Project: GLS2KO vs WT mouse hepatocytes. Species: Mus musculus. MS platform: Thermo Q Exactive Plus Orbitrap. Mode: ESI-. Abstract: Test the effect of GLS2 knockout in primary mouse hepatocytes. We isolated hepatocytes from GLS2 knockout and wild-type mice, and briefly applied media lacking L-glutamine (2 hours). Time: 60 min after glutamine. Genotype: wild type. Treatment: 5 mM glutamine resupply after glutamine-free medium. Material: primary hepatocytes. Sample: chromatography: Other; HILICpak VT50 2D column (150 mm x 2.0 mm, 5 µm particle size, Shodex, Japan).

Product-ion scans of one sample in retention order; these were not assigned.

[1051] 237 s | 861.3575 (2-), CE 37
112.9859  100.0
180.9736  14.7
248.9613  54.2
316.9491  50.2
384.9369  23.8
452.9250  8.7
520.9120  4.3

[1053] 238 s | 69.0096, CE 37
50.4444  44.1
69.0095  100.0

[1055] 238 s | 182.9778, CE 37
68.9959  69.0
112.9861  100.0
114.9904  12.9
119.1318  6.9
143.1887  7.2

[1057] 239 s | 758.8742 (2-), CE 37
70.6239  9.3
70.6283  6.4
112.9860  100.0
180.9737  12.9
248.9610  35.4
316.9484  26.6
384.9364  10.1
452.9239  6.2
520.9149  2.1

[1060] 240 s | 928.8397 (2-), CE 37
70.6276  12.0
112.9860  100.0
180.9737  13.0
248.9612  53.8
316.9486  38.7
384.9368  19.3
452.9241  11.4
520.9128  5.0

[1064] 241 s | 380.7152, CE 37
126.9054  100.0
380.7169  8.5

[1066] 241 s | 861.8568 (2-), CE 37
63.7940  3.4
65.8847  3.8
77.7289  3.5
89.0344  3.8
103.2611  3.3
107.4687  3.8
112.9860  100.0
113.9897  5.4
121.7011  3.3
180.9736  13.4
186.3531  3.8
248.9602  38.0
249.9644  17.2
250.0213  3.8
279.1849  3.6
316.9488  34.5
317.9535  7.7
384.9363  8.1
385.9405  5.1
452.9264  6.4
635.3244  4.1
679.4536  3.6
831.3999  4.7

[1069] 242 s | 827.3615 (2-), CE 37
72.4322  2.6
112.9860  100.0
180.9730  14.7
248.9379  2.3
248.9615  38.1
316.9493  21.8
384.9392  11.4
452.9234  6.9
472.2888  2.1
520.9091  2.1

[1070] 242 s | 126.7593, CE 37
126.9053  100.0

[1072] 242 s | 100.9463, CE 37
70.9712  17.2
84.9509  2.3
95.9514  3.0
100.9463  100.0

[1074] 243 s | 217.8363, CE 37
53.1336  8.5
100.7406  9.8
112.7380  8.6
113.0874  9.2
125.2434  11.9
126.9053  61.3
217.8362  100.0

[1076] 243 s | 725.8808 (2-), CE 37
50.3249  2.4
53.5121  2.6
72.7220  3.6
81.9798  2.5
88.7726  2.8
112.9859  100.0
113.9896  6.3
180.9736  6.2
248.9615  38.5
249.9653  15.3
304.6093  3.4
313.9360  2.8
316.9488  20.4
317.9519  15.6
384.9344  3.8
385.9406  4.0
624.9755  2.8
627.7545  2.8
696.6319  3.4
775.2075  3.1
970.1201  2.7
1180.2646  3.3

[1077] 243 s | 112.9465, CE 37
52.5680  21.1
52.6713  22.6
71.5891  100.0
72.3279  22.3
84.9909  95.5

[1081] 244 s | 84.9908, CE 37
50.6004  24.1
70.6452  28.1
71.2622  100.0
74.9776  27.1
78.8877  24.0

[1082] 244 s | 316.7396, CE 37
112.9860  100.0
180.9735  4.0

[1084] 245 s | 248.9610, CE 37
112.9860  100.0

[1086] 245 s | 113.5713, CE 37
57.4260  87.7
59.9620  77.2
75.5798  82.2
78.4639  100.0
93.6388  87.8

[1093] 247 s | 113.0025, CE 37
52.6504  45.1
55.6005  36.2
67.1250  35.6
77.9422  40.6
84.9909  100.0
99.1738  38.6
104.2252  40.6

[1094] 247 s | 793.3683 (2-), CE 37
112.9859  100.0
180.9734  12.6
248.9612  47.7
316.9490  39.3
384.9370  19.6
452.9252  7.5

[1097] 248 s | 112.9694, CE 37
50.3616  14.9
52.7439  13.8
68.9958  16.2
73.0357  18.0
84.9907  100.0
106.3730  12.9

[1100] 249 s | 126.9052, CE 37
126.9054  100.0
127.0488  0.7

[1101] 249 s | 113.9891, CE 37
53.3741  77.5
57.3530  68.8
73.0029  100.0
99.3413  83.2
101.2641  73.5

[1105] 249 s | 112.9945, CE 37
52.1954  40.8
64.3597  37.7
65.1663  42.1
71.7553  100.0
84.9912  67.3
101.4617  35.7

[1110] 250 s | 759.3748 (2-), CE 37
112.9859  100.0
180.9734  15.4
248.9612  36.7
316.9491  19.9
384.9372  9.4
452.9239  3.7

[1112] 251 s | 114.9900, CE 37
63.9750  100.0

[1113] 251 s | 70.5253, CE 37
51.9368  92.9
57.0837  100.0

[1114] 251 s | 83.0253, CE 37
63.0474  25.0
83.0253  100.0

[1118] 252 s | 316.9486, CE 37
101.8780  2.8
112.9860  100.0
113.9894  67.8
248.1481  3.9

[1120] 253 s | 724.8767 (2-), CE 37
112.9859  100.0
180.9736  14.5
248.9611  46.0
316.9490  32.4
384.9377  8.5
452.9254  2.1

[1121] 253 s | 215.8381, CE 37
65.9945  1.6
71.0276  6.1
126.9054  36.2
209.8684  1.7
215.8383  100.0

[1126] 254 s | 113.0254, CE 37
52.0217  42.3
61.9782  42.7
84.9908  100.0
105.9200  48.4

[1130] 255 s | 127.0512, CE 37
126.9054  100.0
127.0493  1.0

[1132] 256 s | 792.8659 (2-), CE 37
71.4939  3.6
112.9860  100.0
180.9737  18.0
248.9613  56.1
316.9494  36.9
384.9363  16.0
452.9246  6.6

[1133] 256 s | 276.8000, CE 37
62.1377  5.2
63.8809  5.4
65.7594  6.3
72.4451  6.2
72.4692  5.0
99.5937  5.1
126.9055  100.0
159.4430  5.8
268.1454  5.3
276.8007  72.7

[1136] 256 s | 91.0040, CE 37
64.6791  100.0
88.3653  74.9

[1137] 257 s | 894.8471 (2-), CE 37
64.2221  3.7
72.7269  6.5
98.2573  3.2
112.0661  3.4
112.9860  100.0
117.8991  3.7
180.9740  16.3
248.9612  38.5
254.2310  3.6
289.0507  4.0
316.9500  23.2
330.8834  3.9
384.9371  7.6
1162.1738  4.4

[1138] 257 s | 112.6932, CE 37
50.9394  45.9
53.3653  45.6
55.0044  42.1
84.9910  100.0

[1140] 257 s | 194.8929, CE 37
126.9052  100.0
194.8931  4.3

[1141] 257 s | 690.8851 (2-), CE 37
50.4405  5.1
59.1887  5.0
72.6283  8.2
72.9502  4.9
112.2694  5.6
112.9859  100.0
133.2168  6.1
147.2796  5.6
169.2956  5.2
180.9739  24.2
248.9600  49.1
254.4456  5.4
316.9497  23.0
333.8863  5.1
384.9387  7.1
438.8389  6.0

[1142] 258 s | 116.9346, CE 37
70.5841  9.1
92.4593  9.3
116.9347  100.0
